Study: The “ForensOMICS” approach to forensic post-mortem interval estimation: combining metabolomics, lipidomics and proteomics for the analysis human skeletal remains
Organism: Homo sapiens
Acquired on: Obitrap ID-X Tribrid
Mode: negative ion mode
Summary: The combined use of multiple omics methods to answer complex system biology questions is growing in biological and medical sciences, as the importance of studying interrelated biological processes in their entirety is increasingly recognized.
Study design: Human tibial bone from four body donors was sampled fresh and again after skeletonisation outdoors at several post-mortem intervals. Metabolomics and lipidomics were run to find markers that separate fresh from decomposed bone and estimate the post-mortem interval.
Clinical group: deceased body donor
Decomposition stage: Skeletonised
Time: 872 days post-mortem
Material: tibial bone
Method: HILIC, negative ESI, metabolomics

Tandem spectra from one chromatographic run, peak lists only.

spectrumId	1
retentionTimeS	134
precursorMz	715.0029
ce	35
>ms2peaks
87.0086:13|104.9995:39|112.9855:13|134.9876:100|165.1766:12
195.7713:10|198.9148:11|200.8519:10|212.7800:10|252.2075:12
290.6947:12|381.4637:10|399.6584:10|408.2855:10|413.2523:11
467.5349:11|539.1277:13

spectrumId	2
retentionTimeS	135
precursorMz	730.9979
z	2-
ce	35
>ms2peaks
125.7484:2|134.9866:100|143.0900:3|143.4629:3|156.7509:3
173.4026:31|173.4120:12|174.3859:3|178.6854:3|220.9866:20
242.8488:3|278.6862:4|297.2417:7|298.2457:8|327.2661:3
373.5844:4|405.6442:3|405.6815:5|462.2842:10|552.3353:10
594.3815:12|666.9818:15|684.4332:16|792.5759:4|879.4579:4
1048.6512:4

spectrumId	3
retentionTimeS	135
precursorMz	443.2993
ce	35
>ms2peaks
101.8882:42|110.9753:65|113.0237:100|206.9850:28

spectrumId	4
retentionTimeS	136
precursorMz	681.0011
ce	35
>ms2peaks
82.0985:11|84.9900:100|113.0517:14|170.9899:25|203.0126:12
270.7871:14|281.3163:14|388.7746:15|641.4595:12|652.2726:13
655.6234:13|668.4046:12

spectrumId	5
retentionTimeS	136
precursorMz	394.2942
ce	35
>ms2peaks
67.9960:90|165.8796:91|179.1730:88|235.1475:100|245.1089:82
251.9419:90|290.1892:90

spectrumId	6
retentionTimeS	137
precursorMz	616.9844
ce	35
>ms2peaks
84.9901:12|110.0577:6|144.8311:6|170.9911:8|375.2363:14
462.2847:12|480.2953:100|480.3304:8|481.2975:22|570.3452:59
571.3483:21

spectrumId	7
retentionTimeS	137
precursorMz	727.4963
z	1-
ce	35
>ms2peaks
128.1084:15|155.1075:20|209.1184:26|255.2332:25|295.2283:100
297.2425:37|313.2205:16|389.7658:16|710.5244:20|727.4979:80

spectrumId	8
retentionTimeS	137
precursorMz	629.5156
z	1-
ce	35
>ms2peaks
89.0421:15|99.0641:12|140.8808:13|153.9679:14|253.2525:24
264.2722:14|284.1543:13|299.2575:100|318.0191:15|451.6888:16
625.1035:15

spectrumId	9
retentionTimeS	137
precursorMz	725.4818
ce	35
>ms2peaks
94.9783:11|171.1027:23|206.8395:10|255.2335:27|257.1545:16
281.2488:17|293.2126:15|295.2273:26|311.2216:14|347.1628:12
357.0197:11|368.1567:12|438.4029:10|472.8091:11|586.7504:13
591.6890:12|633.1835:12|637.2643:15|725.4892:100

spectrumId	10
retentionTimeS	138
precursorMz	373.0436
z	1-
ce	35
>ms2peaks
67.0938:16|112.9230:18|127.0388:17|136.8789:15|146.9605:28
164.0397:17|174.9550:38|327.2885:100|357.0127:22|361.4414:18

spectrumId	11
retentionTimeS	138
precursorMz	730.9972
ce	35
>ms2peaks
126.9165:5|134.9876:100|196.8112:6|220.9880:14|297.2431:8
298.2468:10|371.0609:5|417.1855:5|462.2879:24|468.1172:6
522.0900:5|552.3389:19|594.3842:13|684.4373:21

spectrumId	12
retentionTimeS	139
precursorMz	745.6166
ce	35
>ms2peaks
89.9825:7|100.9332:9|102.1408:8|107.8491:9|113.9681:10
154.9666:12|194.1019:16|253.2519:20|281.2479:19|295.2258:16
297.2412:20|299.2575:100|426.6987:16|477.4826:13

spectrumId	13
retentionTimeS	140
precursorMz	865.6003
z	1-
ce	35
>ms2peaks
119.1332:2|125.0966:3|125.1357:3|150.0578:2|152.8334:3
196.9371:3|197.1170:9|255.2312:19|281.2469:4|329.2312:5
442.4872:4|458.2265:3|605.0070:4|865.5995:100

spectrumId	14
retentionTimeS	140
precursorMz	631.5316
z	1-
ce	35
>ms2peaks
99.8962:5|187.0880:5|226.1834:5|253.2522:12|299.2574:100
326.8427:6

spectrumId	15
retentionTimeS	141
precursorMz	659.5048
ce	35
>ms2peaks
131.0385:5|184.2023:5|259.0948:5|260.8589:5|260.9627:5
318.6916:5|327.2303:13|327.2891:22|376.2409:12|463.2840:10
480.2959:35|481.2978:100|613.3945:81

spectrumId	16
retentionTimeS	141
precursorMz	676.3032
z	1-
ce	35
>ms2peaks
112.9013:16|112.9850:100|130.8614:16|201.7757:15|218.2303:14
304.1177:15|504.7361:15|528.6667:15|529.1230:16

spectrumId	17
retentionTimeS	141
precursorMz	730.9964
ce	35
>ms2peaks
89.0416:26|100.9334:24|110.9613:24|134.9876:100|164.9001:24
214.2287:22|462.2869:91|552.3394:70|594.3861:36|684.4357:99

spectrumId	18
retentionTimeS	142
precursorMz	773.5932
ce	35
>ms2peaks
98.9180:22|99.9410:27|100.9330:31|120.0926:32|127.8482:31
143.0118:34|145.1755:39|158.9744:68|200.7942:37|375.1888:47
414.7939:43|463.2863:73|529.8350:59|530.2245:50|595.3817:100
727.4853:59

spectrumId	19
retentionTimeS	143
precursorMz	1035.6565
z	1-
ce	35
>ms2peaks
112.1362:6|120.1233:7|128.9631:9|168.0766:9|195.1915:9
233.7947:10|255.2313:93|405.4499:12|412.9348:11|463.1020:11
480.3077:100|492.4018:12|540.3257:18|615.3098:11|650.1008:12
810.0021:13|995.0565:11

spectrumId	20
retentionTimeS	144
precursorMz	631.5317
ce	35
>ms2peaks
83.9639:13|104.9602:16|121.0481:16|161.1271:13|235.0862:16
237.1111:14|242.0443:15|253.2533:16|299.2574:100|368.4384:15
432.4366:15

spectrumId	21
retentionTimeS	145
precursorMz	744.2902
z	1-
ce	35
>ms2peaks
97.8631:4|112.9849:100|114.0865:4|120.1406:4|145.1756:5
176.9891:7|180.9720:13|186.0531:7|207.0068:6|243.2602:6
248.9589:20|308.7095:9|312.0843:7|323.8554:8|335.6572:7
392.8492:8|642.4142:9

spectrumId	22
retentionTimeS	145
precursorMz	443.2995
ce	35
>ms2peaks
90.0419:18|110.9753:18|194.0211:19|207.2461:16|255.2317:100
274.0249:18|339.2068:20|381.1053:19|381.7512:20

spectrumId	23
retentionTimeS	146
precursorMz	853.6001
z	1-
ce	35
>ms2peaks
106.1418:2|125.0963:5|129.0284:2|132.0120:2|135.8707:2
167.1069:4|171.1016:6|173.2114:2|176.0561:3|185.1170:6
211.0965:4|255.2316:15|259.0050:3|329.2319:5|418.4469:4
541.3731:6|556.6772:3|670.8720:3|717.4553:5|853.6005:100

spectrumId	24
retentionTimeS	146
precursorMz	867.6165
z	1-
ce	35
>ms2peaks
108.1378:2|125.0964:3|141.1757:2|154.0097:2|155.1070:2
171.1022:4|181.1225:3|188.9339:3|225.1122:4|226.9435:3
255.2316:9|281.2477:8|291.1426:3|329.2319:6|495.2411:3
520.1434:3|867.6162:100

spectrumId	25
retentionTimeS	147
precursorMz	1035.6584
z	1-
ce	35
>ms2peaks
133.1039:6|148.9146:6|155.9643:6|197.1538:7|206.7630:7
255.2315:62|320.0688:7|346.3484:8|399.0314:8|480.3074:100
540.3281:25|581.4679:7|821.3199:8

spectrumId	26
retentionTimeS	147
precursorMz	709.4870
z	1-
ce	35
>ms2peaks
90.0490:5|108.8530:5|125.0972:8|139.1129:6|153.0967:5
155.1077:7|171.1028:18|181.1237:6|187.0972:6|201.1126:6
220.1195:5|225.1138:6|255.2335:16|281.2489:17|368.7694:4
412.2010:5|445.2470:6|521.1102:4|555.3895:12|559.7300:4
702.5338:5|709.4916:100

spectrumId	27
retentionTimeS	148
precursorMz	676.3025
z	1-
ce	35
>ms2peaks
83.9184:4|109.0737:4|112.9850:100|150.9103:4|180.9723:12
308.1930:5|467.4990:4|494.5096:5|652.4697:5

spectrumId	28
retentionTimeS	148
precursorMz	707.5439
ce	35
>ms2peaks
173.0461:14|222.1184:12|227.1743:14|233.2385:12|236.9189:13
255.2328:26|303.2338:100|526.7516:14

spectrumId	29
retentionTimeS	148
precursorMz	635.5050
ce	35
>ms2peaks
112.9850:17|232.8896:2|251.1285:2|259.2422:6|288.7726:2
303.2316:100|336.8858:2|529.6275:3

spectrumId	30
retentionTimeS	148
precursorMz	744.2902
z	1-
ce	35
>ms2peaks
89.9975:8|91.8726:8|101.0504:9|102.0942:9|112.9849:100
156.8634:15|248.9594:32|256.2346:20|258.1369:16|277.3397:16

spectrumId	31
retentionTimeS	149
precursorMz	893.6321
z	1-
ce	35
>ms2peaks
126.8565:3|127.9288:3|128.1499:3|153.1273:3|161.1163:4
181.1221:6|190.9713:4|198.0244:4|225.1117:6|255.2326:4
281.2469:23|329.2317:8|405.2847:4|444.9723:5|581.4038:6
632.0823:5|747.0180:4|792.2089:5|815.5401:5|875.5839:5
893.6304:100

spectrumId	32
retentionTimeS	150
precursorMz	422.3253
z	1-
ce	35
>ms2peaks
70.9538:15|89.0239:18|177.8856:14|192.2313:18|225.9987:21
226.7640:17|232.2025:18|239.1194:17|244.0090:100|251.2135:16
264.2255:15|288.0012:16|360.2842:15|376.1058:45|379.1037:17

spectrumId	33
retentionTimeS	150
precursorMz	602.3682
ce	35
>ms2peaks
89.9611:15|92.4383:15|106.7366:13|148.7044:13|173.4005:28
173.4097:100|209.2761:16|222.7368:14|303.2314:62|400.1668:14

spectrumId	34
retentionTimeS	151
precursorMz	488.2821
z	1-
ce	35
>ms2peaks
76.9634:12|84.0087:21|85.0677:12|182.1198:12|187.1819:17
303.2314:100|307.0773:11|313.8470:13|353.1007:12|367.8963:12

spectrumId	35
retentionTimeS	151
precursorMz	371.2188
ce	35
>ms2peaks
99.9048:70|234.9361:79|275.9151:76|282.8933:66|303.2309:100

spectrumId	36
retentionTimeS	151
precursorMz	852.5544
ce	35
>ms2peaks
118.9446:9|125.0964:47|144.9018:10|187.0964:30|214.1779:13
249.1109:14|255.2311:38|295.2262:23|296.2293:14|308.7862:12
329.2321:22|417.3770:14|745.7237:16|792.5366:100|796.7489:15
843.0650:15

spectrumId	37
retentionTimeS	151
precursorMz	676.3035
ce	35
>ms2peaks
91.0242:23|112.9850:100|115.0612:25|159.0305:24|267.1600:25
292.9730:26|306.6883:27|339.0947:26|342.3077:28|423.3281:24
530.4648:25|540.8821:24

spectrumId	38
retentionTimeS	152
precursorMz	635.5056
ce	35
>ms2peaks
112.9849:32|136.1398:8|156.1358:8|224.9629:8|227.1582:7
253.2156:10|264.3109:9|282.8524:8|303.2314:100|320.7625:8
321.9597:9|457.0933:9|495.6638:10|567.9852:9

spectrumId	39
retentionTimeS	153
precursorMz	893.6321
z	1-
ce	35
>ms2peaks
94.1198:2|98.0912:2|111.9112:2|135.1660:3|146.9832:3
181.1220:6|192.1418:3|196.1924:3|197.9614:4|205.1266:3
215.7997:4|225.1122:10|243.1230:5|250.8982:4|281.2471:9
292.7320:4|302.1809:4|329.2303:6|591.3525:5|710.6487:4
826.1453:4|893.6303:100

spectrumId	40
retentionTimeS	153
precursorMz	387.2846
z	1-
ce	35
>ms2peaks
92.0032:10|122.1629:12|138.8183:13|139.1596:11|207.8800:11
281.2852:22|312.7571:10|323.2946:17|341.3046:100|352.2049:11
